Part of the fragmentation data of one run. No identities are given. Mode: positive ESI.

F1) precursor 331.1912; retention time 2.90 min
67.0546 246
69.0703 239
81.0701 579
86.0966 348
93.0701 410
95.0857 497
105.0702 279
107.0858 629
109.1016 390
119.0860 315
121.1016 460
131.0861 290
133.1017 358
135.0810 265
135.1174 491
145.1017 328
147.0809 523
147.1174 318
149.0965 351
159.1171 258
161.0963 248
163.0756 242
164.1075 291
175.1122 236
183.1176 232
197.1334 268
239.1798 315
267.1747 711
269.1904 400
277.2167 425
285.1853 650
287.2011 245
295.0969 240
313.1802 306
315.1959 257
331.1905 999

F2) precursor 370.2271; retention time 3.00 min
70.0655 140
81.0702 293
84.0809 166
85.0651 142
86.0966 387
93.0700 243
95.0493 162
95.0857 296
105.0702 209
107.0858 377
109.0652 178
109.1015 282
119.0859 177
121.1016 294
123.0808 181
123.1172 214
125.0839 135
125.0965 180
133.1018 180
135.0810 161
135.1174 158
137.0967 188
145.1017 169
147.1175 194
149.0963 158
153.0914 183
159.1171 133
167.1071 207
175.1125 144
271.1693 190
289.1804 249
317.1760 168
325.2028 469
335.1861 353
335.2217 146
370.2287 999

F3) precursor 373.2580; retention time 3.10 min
69.0703 413
70.0655 548
81.0701 976
85.0650 347
86.0966 577
93.0701 585
95.0493 330
95.0857 819
99.0806 379
105.0701 427
107.0858 899
109.0651 407
109.1015 775
111.0808 536
119.0860 540
121.1016 892
123.0809 322
123.1173 600
124.0762 748
125.0966 360
131.0861 352
133.1017 486
135.0810 386
135.1174 483
137.0967 341
147.1173 359
149.0964 388
153.0913 324
167.1070 463
170.0603 394
232.0971 999
287.1645 402
319.2274 334
321.1701 949
333.1694 465
339.1805 554

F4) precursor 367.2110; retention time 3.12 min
81.0701 57
86.0966 86
93.0700 60
95.0857 70
97.0650 40
105.0701 51
107.0858 101
109.1015 54
119.0859 54
120.0812 69
121.1016 58
133.1017 61
135.0809 61
137.0967 43
145.1016 43
147.0809 47
147.1173 44
149.0965 50
159.1170 54
167.1069 74
259.1696 41
267.1744 47
269.1905 63
285.1854 109
287.1646 67
287.2007 64
303.1959 66
305.1749 55
313.1801 41
315.1961 77
331.1911 94
333.1705 70
333.2062 58
349.2008 80
351.1805 50
367.2096 999

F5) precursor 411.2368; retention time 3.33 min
67.0547 160
69.0703 185
70.0656 126
79.0545 202
81.0702 339
84.0810 157
86.0967 174
91.0544 199
93.0700 259
95.0493 230
95.0857 325
97.0650 173
105.0702 243
107.0858 295
109.0652 130
109.1016 211
117.0703 131
119.0859 226
121.0651 148
121.1016 190
123.0809 172
131.0862 227
133.1017 182
135.0810 176
137.0968 135
143.0861 125
145.1019 174
147.0809 159
147.1175 144
149.0965 159
157.1017 156
159.1171 158
167.1070 139
371.1833 336
393.2263 210
411.2361 999

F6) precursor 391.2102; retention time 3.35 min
67.0547 137
69.0703 158
81.0701 323
85.0650 114
86.0966 115
93.0701 208
95.0493 209
95.0857 258
105.0702 112
107.0858 204
109.0652 153
109.1015 283
113.0600 167
119.0860 144
121.1016 238
123.1172 217
125.0966 127
131.0861 122
133.1018 170
135.0810 104
135.1174 138
137.0603 196
137.0968 162
139.1124 128
145.1017 111
147.0811 112
147.1174 103
149.0965 114
151.0759 102
151.1122 114
173.0814 102
173.1178 105
227.1281 103
319.2272 118
373.2000 125
391.2095 999

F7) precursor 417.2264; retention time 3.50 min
67.0546 83
69.0703 94
70.0655 83
72.0812 59
81.0702 184
84.0810 91
86.0603 65
86.0966 84
91.0544 62
93.0701 120
95.0494 57
95.0858 135
99.0807 67
105.0702 78
107.0858 149
109.1016 145
119.0860 106
121.1016 132
123.0808 80
125.0967 76
131.0861 65
133.1018 102
135.1173 76
145.1017 79
147.1175 91
149.0966 76
153.0912 68
159.1170 95
167.1071 64
173.1334 60
255.2112 130
273.2219 84
332.1234 61
399.2147 60
399.3257 74
417.2252 999

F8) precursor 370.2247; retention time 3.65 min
67.0546 316
69.0703 407
74.0716 283
81.0701 864
93.0700 629
95.0857 727
99.0807 303
105.0701 462
107.0858 647
109.1015 687
119.0860 422
121.1016 568
123.0808 311
123.1173 625
131.0861 316
133.1017 479
135.1173 346
137.0967 287
145.1017 425
147.1173 441
157.1015 294
159.1170 419
163.1120 285
165.0914 308
167.1070 306
175.1123 287
209.1178 537
271.1697 404
271.2063 471
289.1803 552
299.2007 371
317.2116 903
335.1858 405
335.2218 301
353.2490 445
370.2282 999

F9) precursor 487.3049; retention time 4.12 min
67.0546 417
69.0703 372
81.0702 825
86.0965 320
93.0701 610
95.0857 999
97.0650 354
105.0702 628
107.0858 906
109.1015 751
114.0666 527
119.0861 822
121.1017 760
123.0809 342
123.1173 294
125.0964 332
131.0862 519
133.1018 892
135.0810 340
135.1174 408
145.1018 649
147.1175 584
149.0965 331
157.1016 342
159.1172 703
161.1328 546
163.1119 357
165.0915 343
169.1015 306
171.1172 411
173.1332 679
175.1488 407
185.1335 448
187.1487 545
199.1490 411
487.3055 324

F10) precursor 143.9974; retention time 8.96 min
56.9653 133
70.0130 161
79.0182 999
81.0146 45
84.9599 782
88.0234 502
90.0198 22
97.0287 25
98.0603 42
102.9705 161
120.0241 49
120.9813 59
121.9666 131
122.0197 111

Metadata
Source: Mus musculus
Instrument: Q-Exactive
Sample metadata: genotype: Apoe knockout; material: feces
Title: ApoEKO IHC mousegut
